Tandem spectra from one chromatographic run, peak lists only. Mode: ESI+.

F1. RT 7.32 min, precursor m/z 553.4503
         m/z    intensité
      71.089           52
      85.105          179
      89.063          645
      90.068           50
     111.121           58
     113.138           70
     133.091          999
     134.097           53
     177.119          350
     178.120           50
     221.148           66
     371.240           55
     384.257           62
     551.375          202

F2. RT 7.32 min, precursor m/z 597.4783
         m/z    intensité
      71.089           47
      85.104          155
      89.063          746
      99.120           52
     111.121           51
     113.137           61
     117.097           49
     133.091          999
     134.094           66
     177.119          420
     221.146           79
     415.270           66
     428.286           87
     595.404           96

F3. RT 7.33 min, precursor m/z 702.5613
         m/z    intensité
      85.106          129
      89.063          480
     113.138           94
     127.153           77
     133.091          999
     177.119          533
     183.217          137
     221.146          153
     271.273           93
     315.301           91
     503.323           84
     685.534          244
     686.535           80
     702.563          370

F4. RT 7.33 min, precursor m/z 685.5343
         m/z    intensité
      71.090           70
      85.105          125
      89.064          559
     113.138           72
     117.096           79
     127.153           70
     133.091          999
     134.095           67
     175.102           67
     177.119          519
     183.217          155
     221.146          100
     682.433           58
     683.447           69

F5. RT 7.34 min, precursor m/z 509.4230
         m/z    intensité
      71.089           90
      85.105          178
      89.063          849
      90.067           58
     133.091          999
     134.096           79
     177.117          422
     178.122           57
     221.146           61
     289.173           62
     327.211           87
     333.201          125
     433.211           60
     507.347          102

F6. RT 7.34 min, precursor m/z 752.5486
         m/z    intensité
     751.545          999
     752.549          377

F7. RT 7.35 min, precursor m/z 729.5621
         m/z    intensité
      71.089           71
      85.105          118
      87.048           64
      89.064          551
      99.120           63
     113.137           63
     117.096           66
     127.152           93
     133.091          999
     134.094          110
     177.119          468
     183.218          186
     221.147          136
     695.426           90

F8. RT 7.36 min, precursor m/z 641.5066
         m/z    intensité
      71.089           82
      85.105          199
      87.048           52
      89.063          659
      99.121           53
     113.138           67
     117.096           90
     127.153           64
     133.091          999
     134.095           85
     177.119          380
     178.122           61
     183.218          114
     221.146           83

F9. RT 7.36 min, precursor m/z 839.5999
         m/z    intensité
      89.064            7
     133.091           12
     177.119            7
     835.649            5
     836.651            7
     837.586            5
     839.601          999

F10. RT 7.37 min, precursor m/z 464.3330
         m/z    intensité
      71.089          104
      85.105          213
      89.064          999
     133.091          936
     177.119          390
     221.148           75
     283.188          168
     289.173           74
     296.203           81
     333.201          171
     415.197          129
     416.198           72
     433.208           91
     451.218           78

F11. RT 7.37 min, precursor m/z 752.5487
         m/z    intensité
     751.545          999
     752.549          389

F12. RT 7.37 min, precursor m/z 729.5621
         m/z    intensité
      71.089           69
      85.106          101
      89.063          502
     113.136           74
     117.096           84
     127.153           73
     133.091          999
     134.094           73
     177.119          483
     183.219          170
     221.147          123
     271.275           67
     315.301           57
     695.429           74

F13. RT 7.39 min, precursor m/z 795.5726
         m/z    intensité
     133.092            7
     795.573          999

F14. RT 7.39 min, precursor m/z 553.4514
         m/z    intensité
      71.090           69
      85.105          182
      87.048           51
      89.064          744
     113.137           72
     117.096           51
     127.154           52
     133.091          999
     134.094           56
     177.119          371
     183.218           70
     221.148           60
     296.201           58
     371.243           71

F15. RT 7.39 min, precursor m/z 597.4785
         m/z    intensité
      71.089           74
      85.104          130
      87.048           61
      89.063          697
     113.136           51
     117.095           73
     127.153           60
     133.091          999
     134.096           61
     177.119          347
     183.218           98
     221.147           60
     318.219           52
     362.244           58

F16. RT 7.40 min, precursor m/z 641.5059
         m/z    intensité
      85.105          117
      89.064          603
      99.120           57
     117.096           67
     127.153           65
     133.091          999
     134.095           69
     177.119          350
     183.218          110
     221.147           77
     362.244           81
     384.259           66
     406.274           68
     459.297           53

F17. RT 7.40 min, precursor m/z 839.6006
         m/z    intensité
     133.092           11
     177.119            7
     835.646            5
     836.652            7
     839.601          999

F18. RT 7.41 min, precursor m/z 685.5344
         m/z    intensité
      71.089           72
      85.105          155
      87.048           61
      89.063          638
      99.121           58
     113.138           70
     117.095           80
     127.153           63
     133.091          999
     134.094           65
     177.119          435
     183.217          112
     221.146           91
     271.273           62

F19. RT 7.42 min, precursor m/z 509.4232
         m/z    intensité
      71.089          111
      85.105          235
      87.048           59
      89.063          930
     127.153           68
     133.091          999
     134.094           56
     177.118          401
     183.218           68
     195.130           58
     283.187           59
     327.213          106
     333.200           70
     340.234           70

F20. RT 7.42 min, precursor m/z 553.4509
         m/z    intensité
      85.105          165
      89.064          769
      90.066           48
     111.122           52
     117.096           61
     133.091          999
     134.094           99
     177.119          407
     183.218          108
     221.147           60
     318.218           86
     340.231           88
     362.249           53
     371.240           83

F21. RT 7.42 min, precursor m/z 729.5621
         m/z    intensité
      85.105          145
      87.048           89
      89.064          599
     113.136           78
     117.096          102
     127.153           87
     133.091          999
     134.095           71
     175.103           67
     177.119          575
     183.217          205
     221.147           79
     271.273           83
     695.430          151

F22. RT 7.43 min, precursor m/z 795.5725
         m/z    intensité
     133.091            6
     679.454            5
     795.572          999

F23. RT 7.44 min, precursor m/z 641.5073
         m/z    intensité
      71.089           82
      85.105          149
      89.064          734
     113.137           58
     117.095           73
     127.154           73
     133.091          999
     134.095           69
     177.119          431
     183.218          133
     221.147           57
     325.212          162
     337.118          116
     340.233           75

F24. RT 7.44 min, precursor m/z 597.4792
         m/z    intensité
      71.089           79
      85.105          143
      87.048           47
      89.064          672
     113.137           54
     117.096           61
     127.152           60
     133.091          999
     134.095           59
     177.119          356
     178.122           50
     183.218          121
     221.147           56
     318.218           60

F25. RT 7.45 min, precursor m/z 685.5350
         m/z    intensité
      85.105          141
      89.064          671
     117.096           96
     127.153           87
     133.091          999
     134.095           64
     177.119          466
     183.218          195
     221.145          105
     227.247           63
     271.274           84
     362.246           82
     384.263           92
     651.400          156

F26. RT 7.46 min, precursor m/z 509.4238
         m/z    intensité
      71.089           85
      85.105          210
      89.064          978
     113.138           53
     127.155           60
     133.091          999
     134.095          112
     177.119          452
     183.217           67
     239.160           56
     274.190           85
     296.204          589
     296.706          187
     327.213           84

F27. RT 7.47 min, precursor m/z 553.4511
         m/z    intensité
      71.089           84
      85.105          159
      89.064          699
      99.121           58
     113.137           54
     127.153           55
     133.091          999
     134.094           69
     177.119          427
     183.217           88
     318.219           53
     340.232          594
     340.734          216
     371.241           67

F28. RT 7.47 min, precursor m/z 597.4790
         m/z    intensité
      71.090           93
      85.105          133
      89.063          667
     117.096           73
     127.153           66
     133.091          999
     134.095           66
     177.119          417
     183.218          132
     221.147           67
     318.219           70
     384.260          161
     384.762           58
     563.346           51

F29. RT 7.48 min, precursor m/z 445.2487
         m/z    intensité
     179.075           44
     259.044           40
     315.109           49
     333.120           28
     389.185           67
     443.351          999
     445.249          157

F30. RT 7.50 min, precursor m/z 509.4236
         m/z    intensité
      71.089           83
      85.105          207
      89.063          932
     113.137           55
     133.091          999
     134.093           65
     177.119          343
     183.218           61
     274.191           89
     283.184           63
     296.204          750
     296.706          250
     297.208           56
     327.213           79

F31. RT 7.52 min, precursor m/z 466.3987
         m/z    intensité
      71.090          114
      85.105          265
      89.063          999
      99.121           47
     113.137           45
     133.092          865
     134.094           73
     151.102           48
     177.119          257
     180.997           50
     195.130           57
     239.158           77
     252.176           69
     283.186           84

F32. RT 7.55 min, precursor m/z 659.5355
         m/z    intensité
      85.105          110
      89.063          568
     127.153           69
     133.091          999
     134.094           70
     177.118          532
     183.217          200
     221.146          122
     271.272          113
     315.301           92
     459.296          123
     641.505          239
     642.508           78
     659.535          102

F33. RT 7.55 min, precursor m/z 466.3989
         m/z    intensité
      71.088          117
      85.105          163
      89.064          999
      90.065           63
      97.106           60
      99.121           49
     107.074           67
     133.090          705
     134.094           72
     151.102           50
     177.119          223
     195.129           73
     283.182           87
     431.259           81

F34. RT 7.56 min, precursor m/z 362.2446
         m/z    intensité
     161.069           78
     163.033           95
     163.083           65
     181.044           77
     183.086           66
     205.100           63
     207.063          188
     233.078          190
     251.089          292
     271.140           86
     277.106          236
     321.129           65
     340.229          120
     362.245          999

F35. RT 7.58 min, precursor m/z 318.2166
         m/z    intensité
     149.065          196
     150.068          149
     161.071          227
     181.045          149
     183.084          128
     189.049          112
     205.098          174
     207.061          338
     227.112          123
     233.077          246
     251.089          416
     277.106          301
     296.203          121
     318.217          999

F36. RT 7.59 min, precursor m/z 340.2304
         m/z    intensité
     105.038          645
     161.070          133
     163.034          140
     163.081          587
     205.097          105
     207.062          365
     227.111          142
     233.078          174
     249.124          119
     251.089          261
     277.103          180
     318.218          163
     321.132          185
     340.231          999

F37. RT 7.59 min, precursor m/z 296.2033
         m/z    intensité
     145.025          109
     161.071          283
     163.033          309
     181.046          266
     183.086          254
     189.049          194
     205.098          277
     207.061          464
     225.071          136
     233.079          360
     251.088          626
     274.191           86
     277.105          435
     296.203          999

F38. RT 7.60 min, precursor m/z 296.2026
         m/z    intensité
     145.021          155
     161.071          559
     163.034          500
     181.044          299
     183.085          444
     189.049          262
     205.098          355
     207.060          758
     225.073          196
     233.078          451
     251.089          894
     274.191          162
     277.105          460
     296.202          999

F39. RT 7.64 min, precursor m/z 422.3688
         m/z    intensité
      71.088          142
      85.104          237
      87.047           58
      89.063          999
     133.091          797
     134.093           83
     151.102           71
     153.001          219
     162.984           84
     177.119          155
     180.996          332
     195.129          134
     239.158          207
     240.160           54

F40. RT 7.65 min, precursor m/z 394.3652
         m/z    intensité
      71.089          163
      83.091           55
      85.106          173
      89.063          999
      90.066           55
     107.074           83
     133.090          823
     134.095           69
     151.102          228
     177.117          161
     183.217           63
     195.129          627
     377.338           74
     391.765           55

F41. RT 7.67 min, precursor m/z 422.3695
         m/z    intensité
      71.089           96
      85.104           85
      89.063          999
     113.137           55
     133.091          713
     151.102          192
     152.999          182
     162.984          174
     177.115          147
     180.996          591
     195.130          156
     199.007           73
     239.156          220
     387.229           54

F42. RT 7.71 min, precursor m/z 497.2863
         m/z    intensité
      89.062           15
     133.089            9
     293.143           15
     321.141            9
     367.145           27
     367.220           17
     385.162           19
     395.214           36
     396.222           13
     423.214           13
     441.221          138
     442.227           37
     494.578           15
     497.286          999

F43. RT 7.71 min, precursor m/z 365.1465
         m/z    intensité
     109.105           47
     127.116           75
     131.006           49
     145.127           73
     183.074           82
     201.085          156
     201.155          278
     219.097          288
     237.108          999
     238.112          109
     255.118           75
     275.124          184
     293.135          123
     365.146          282

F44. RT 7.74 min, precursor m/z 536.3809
         m/z    intensité
     127.116          301
     201.155          999
     219.097          221
     237.108          784
     275.125          448
     293.136          341
     301.194          151
     363.217          273
     364.248          483
     364.749          257
     401.233          526
     419.244          199
     527.340          185
     533.407          276

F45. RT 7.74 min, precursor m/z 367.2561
         m/z    intensité
     109.104           68
     127.116           91
     149.018           57
     201.086          147
     201.156          344
     202.158          112
     219.097          274
     220.099           93
     237.108          999
     238.112          291
     255.118           87
     275.126          125
     365.147          406
     367.256          463

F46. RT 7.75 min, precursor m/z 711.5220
         m/z    intensité
     127.115           23
     201.155          135
     301.194           23
     364.248          223
     364.750           94
     365.146           33
     365.252           30
     367.257          999
     368.260          210
     369.262           26
     401.232           44
     527.341           30

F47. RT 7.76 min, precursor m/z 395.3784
         m/z    intensité
      81.073          277
      95.088          309
     105.073          230
     107.089          249
     109.104          243
     131.089          282
     133.105          400
     145.106          999
     147.122          460
     157.105          209
     159.122          779
     161.137          248
     199.155          205
     395.379          789

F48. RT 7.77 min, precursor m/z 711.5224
         m/z    intensité
      89.063           69
     133.091          158
     149.066           44
     177.118           55
     201.154           54
     364.249           43
     365.145          453
     366.150          157
     367.256          999
     368.260          162
     369.265           36
     708.514          148
     709.361           37
     709.449           38

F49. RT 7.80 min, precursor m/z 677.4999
         m/z    intensité
     133.090            7
     149.065            5
     337.114           68
     338.120            9
     365.146          141
     366.149           15
     631.407            8
     677.500          999

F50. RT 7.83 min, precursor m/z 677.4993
         m/z    intensité
     133.090            8
     149.065            8
     337.115          129
     338.117           18
     365.147          244
     366.148           46
     367.146            6
     675.475            8
     677.500          999

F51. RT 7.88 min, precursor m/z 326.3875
         m/z    intensité
     184.211           18
     186.227          219
     187.231           23
     326.388          999

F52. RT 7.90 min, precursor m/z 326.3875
         m/z    intensité
     184.210           20
     186.227          225
     187.231           30
     326.387          999

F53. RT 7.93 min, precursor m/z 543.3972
         m/z    intensité
      89.062          318
     117.094          999
     133.090          412
     175.138          415
     233.084          177
     233.178          307
     313.203          271
     331.220          297
     337.114          639
     389.263          397
     429.294          273
     447.304          575
     448.309          242
     505.350          523

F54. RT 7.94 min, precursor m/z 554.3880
         m/z    intensité
     117.094           22
     175.141           17
     313.214           14
     331.214           14
     389.257           15
     429.289           14
     447.304           28
     506.348           15
     551.317           15
     551.377           66
     551.641           18
     551.883           34
     552.381           27
     554.388          999

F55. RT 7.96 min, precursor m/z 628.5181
         m/z    intensité
      89.063          521
     133.089          999
     134.093          145
     147.107          102
     149.065           88
     177.116          390
     197.230          161
     221.144          108
     415.266          420
     625.054          167
     625.384          148
     625.873          104
     626.421          119
     628.516          150

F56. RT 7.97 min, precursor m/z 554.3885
         m/z    intensité
      89.064           33
     117.095           54
     133.091           44
     447.299           28
     505.353           27
     551.395          128
     551.875           42
     552.397           29
     554.387          999

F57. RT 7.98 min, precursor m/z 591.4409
         m/z    intensité
     411.373          999
     412.376          307
     413.378           48
     429.383           40
     589.444          176

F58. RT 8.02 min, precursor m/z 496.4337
         m/z    intensité
      89.062          169
     133.090          613
     177.118          141
     283.183          294
     439.204          144
     493.342          397
     494.348          303
     494.579          999

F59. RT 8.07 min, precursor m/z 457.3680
         m/z    intensité
      95.090           74
     133.104           60
     149.062           53
     173.135           53
     187.153           81
     193.165           60
     215.150           57
     403.342           64
     421.357          384
     422.361          213
     437.353           62
     439.365          160
     455.365          603
     457.363          999

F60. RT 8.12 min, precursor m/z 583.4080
         m/z    intensité
     117.095           26
     133.091            8
     175.137           23
     233.183           10
     337.115            9
     389.261           14
     432.288            7
     447.309           11
     505.346            8
     580.400           35
     580.896           19
     581.403           20
     583.409          999

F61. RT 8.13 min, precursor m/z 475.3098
         m/z    intensité
     139.009           59
     147.118           39
     157.018           38
     251.053          949
     252.058          108
     269.070           34
     307.065           32
     307.118          999
     308.122          157
     363.181          834
     364.185          216
     365.186           33
     419.245           80
     472.350           43

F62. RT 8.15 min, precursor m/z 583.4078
         m/z    intensité
     117.095           33
     157.110           13
     175.139           20
     255.164            8
     389.263           13
     447.302           17
     505.347            9
     563.388            9
     580.403           19
     580.903           18
     581.323           10
     581.388           13
     581.902            9
     583.409          999

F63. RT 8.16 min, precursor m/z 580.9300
         m/z    intensité
     117.094          999
     157.107          238
     175.137          605
     186.129          258
     233.182          426
     313.207          260
     331.219          283
     337.116          320
     389.256          582
     447.308          575
     505.344          414
     563.391          414
     577.382          265
     577.889          305

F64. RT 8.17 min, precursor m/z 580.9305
         m/z    intensité
     117.095          999
     175.138          975
     233.178          293
     255.163          268
     313.208          398
     389.257          758
     447.305          537
     505.353          518
     563.388          904
     579.373          524

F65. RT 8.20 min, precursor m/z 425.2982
         m/z    intensité
     133.104           51
     152.996           89
     180.995          115
     425.299          999

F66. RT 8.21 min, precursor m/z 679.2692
         m/z    intensité
     184.076           33
     337.113          459
     338.116          133
     365.146          999
     366.151          248
     367.152           39

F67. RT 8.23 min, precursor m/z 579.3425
         m/z    intensité
     152.999           59
     162.983           84
     180.994          443
     199.005           95
     216.994           71
     219.010           88
     235.006          329
     237.058           83
     244.991          185
     263.002          999
     264.006          108
     319.067          146
     393.140           53
     449.207           65

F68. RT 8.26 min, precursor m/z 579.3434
         m/z    intensité
     152.999           78
     162.983           84
     180.994          468
     199.004           82
     216.996           75
     219.011           81
     235.005          352
     237.059          109
     244.990          174
     263.002          999
     264.005           87
     319.066          134
     375.131           51
     449.204           74

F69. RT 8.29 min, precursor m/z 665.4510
         m/z    intensité
     323.098           28
     365.143           39
     367.120          112
     445.326          281
     446.322           77
     507.287           49
     525.290          135
     662.387           32
     662.487           43
     663.403          219
     663.484          155
     663.902          114
     665.453          999

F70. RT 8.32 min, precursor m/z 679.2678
         m/z    intensité
     337.112          480
     338.115          102
     339.121           23
     365.145          999
     366.150          207
     367.153           51
     675.494           23
     676.434           24
     676.487           39
     677.429           22
     677.463           24

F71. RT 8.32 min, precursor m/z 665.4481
         m/z    intensité
     133.089           49
     365.141           39
     367.121           93
     368.123           39
     383.281           53
     445.326          273
     446.325           82
     484.440           71
     525.293          158
     526.290           34
     663.401          307
     663.472          154
     663.906          217
     665.455          999

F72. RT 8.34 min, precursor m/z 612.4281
         m/z    intensité
      81.035           12
      89.063           13
     117.094           17
     125.001           17
     133.088           17
     175.139           22
     180.992           17
     389.259           20
     608.889           47
     609.418           46
     609.890           16
     609.925           19
     610.423           22
     612.429          999

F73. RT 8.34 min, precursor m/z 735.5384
         m/z    intensité
      89.062           20
     125.001           16
     133.090           13
     169.033           17
     184.076           16
     337.106           11
     363.199           15
     365.146          165
     366.149           35
     556.466           18
     666.397            9
     732.467           51
     733.473           27
     735.539          999

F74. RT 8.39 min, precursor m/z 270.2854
         m/z    intensité
      71.089           55
     149.014           63
     219.093           42
     229.117           56
     237.106          125
     247.127           70
     265.134          105
     270.286          999

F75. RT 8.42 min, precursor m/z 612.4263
         m/z    intensité
     117.092           21
     175.136           14
     186.130           11
     331.215           13
     389.263           14
     447.304           18
     563.387           19
     599.441            9
     608.889           66
     609.391           54
     609.890           23
     610.390           16
     610.422           14
     612.428          999

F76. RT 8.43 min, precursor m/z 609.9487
         m/z    intensité
     117.093          239
     133.090           63
     169.030           57
     175.136           74
     323.092           63
     357.269           58
     367.121           78
     389.264           66
     401.296          125
     445.322           82
     447.301           63
     606.907           91
     607.399           58
     608.383          999

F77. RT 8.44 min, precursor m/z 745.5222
         m/z    intensité
      89.063           11
     169.028            6
     177.117            6
     184.078            8
     185.159            7
     309.285           22
     310.291           33
     311.288           10
     731.523           17
     732.526            5
     741.974            5
     743.420            8
     743.529           10
     745.523          999

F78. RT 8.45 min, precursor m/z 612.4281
         m/z    intensité
      89.062           34
     117.093           36
     133.089           29
     389.257           28
     401.299           22
     446.334           22
     447.304           27
     459.281           32
     505.346           25
     608.883          134
     609.389          151
     609.881           31
     610.361           28
     612.426          999

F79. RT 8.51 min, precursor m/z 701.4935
         m/z    intensité
     125.002           89
     133.089           85
     184.079          118
     213.055           52
     309.285           55
     496.347           42
     547.333           71
     687.491          113
     688.500           52
     697.953           44
     698.484           46
     699.403           65
     699.513           78
     701.496          999

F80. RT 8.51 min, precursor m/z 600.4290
         m/z    intensité
      85.104           99
      97.067          195
     115.077          999
     117.093          124
     125.003          223
     133.090          108
     175.138          117
     311.189          166
     329.199          127
     387.245          143
     445.288          138
     597.362          738
     597.866          440
     598.365          206

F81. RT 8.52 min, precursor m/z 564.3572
         m/z    intensité
     101.063          184
     125.003           78
     169.030           72
     207.140          216
     309.285          375
     310.292           72
     323.095          116
     401.296          132
     411.152          102
     445.323          134
     489.350           92
     499.201           73
     533.374          108
     564.357          999

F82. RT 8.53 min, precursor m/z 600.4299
         m/z    intensité
      97.067          157
     115.078          861
     117.094          124
     125.004          143
     133.088          153
     169.031          161
     311.192          159
     329.199          116
     365.140          133
     387.244          283
     445.289          194
     597.362          999
     597.859          512
     598.359          197

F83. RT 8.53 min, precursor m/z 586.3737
         m/z    intensité
     125.002          110
     323.094           72
     367.120          140
     401.293           69
     411.150          118
     445.322           90
     455.179           91
     489.352           79
     499.198           73
     515.365           74
     533.379           80
     577.407           80
     583.406          105
     586.370          999

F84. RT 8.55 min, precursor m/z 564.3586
         m/z    intensité
     125.003           75
     169.029           70
     207.139          141
     309.286          404
     323.096           88
     367.120          109
     411.147           75
     445.320          111
     455.170           76
     489.350          131
     533.376           87
     561.393           81
     561.889           72
     564.356          999

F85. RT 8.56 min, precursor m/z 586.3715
         m/z    intensité
      89.063           73
     125.003           64
     151.019           68
     169.029           74
     367.117           74
     411.147          107
     445.324           98
     489.351           57
     533.378           87
     559.395           61
     577.405           66
     583.409           87
     583.906           70
     586.370          999

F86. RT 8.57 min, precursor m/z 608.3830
         m/z    intensité
      85.103           55
     169.029           56
     323.096           74
     367.120           88
     411.148           69
     445.321           65
     455.177           82
     489.351           96
     499.202           63
     515.361           63
     533.376           65
     577.402           86
     605.421           71
     608.384          999

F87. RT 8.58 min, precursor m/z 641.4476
         m/z    intensité
     117.094           29
     169.031           12
     175.138           27
     186.129           15
     233.178           13
     313.205           18
     337.112           14
     389.259           19
     447.305           20
     505.343           20
     563.388           14
     621.434           13
     638.935           12
     641.448          999

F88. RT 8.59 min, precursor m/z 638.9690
         m/z    intensité
     117.093          999
     175.136          698
     233.179          592
     297.285          197
     313.207          229
     389.262          322
     447.303          358
     448.307          243
     505.342          235
     563.380          217
     621.441          211
     635.442          307
     636.440          214
     637.397          221

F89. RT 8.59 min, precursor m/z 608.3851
         m/z    intensité
     169.028           66
     309.286           65
     323.088           65
     367.122          108
     471.338           83
     489.348          130
     499.202           83
     533.374           99
     559.387           70
     577.407           64
     603.427           88
     605.414          112
     605.911           65
     608.384          999

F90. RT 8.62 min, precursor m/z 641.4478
         m/z    intensité
     117.094           34
     157.109           17
     175.136           19
     186.126           10
     233.179           15
     313.200           10
     331.217           10
     389.260           26
     447.302           28
     505.348           15
     563.384           16
     621.434           19
     638.399           10
     641.448          999

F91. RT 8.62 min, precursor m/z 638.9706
         m/z    intensité
     115.078          443
     117.093          999
     175.136          628
     186.128          304
     233.181          438
     313.206          269
     331.216          339
     389.260          658
     447.302          574
     505.342          470
     563.386          283
     621.429          300
     635.436          563
     636.442          288

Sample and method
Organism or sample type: Homo sapiens
Acquired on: maXis
Preparation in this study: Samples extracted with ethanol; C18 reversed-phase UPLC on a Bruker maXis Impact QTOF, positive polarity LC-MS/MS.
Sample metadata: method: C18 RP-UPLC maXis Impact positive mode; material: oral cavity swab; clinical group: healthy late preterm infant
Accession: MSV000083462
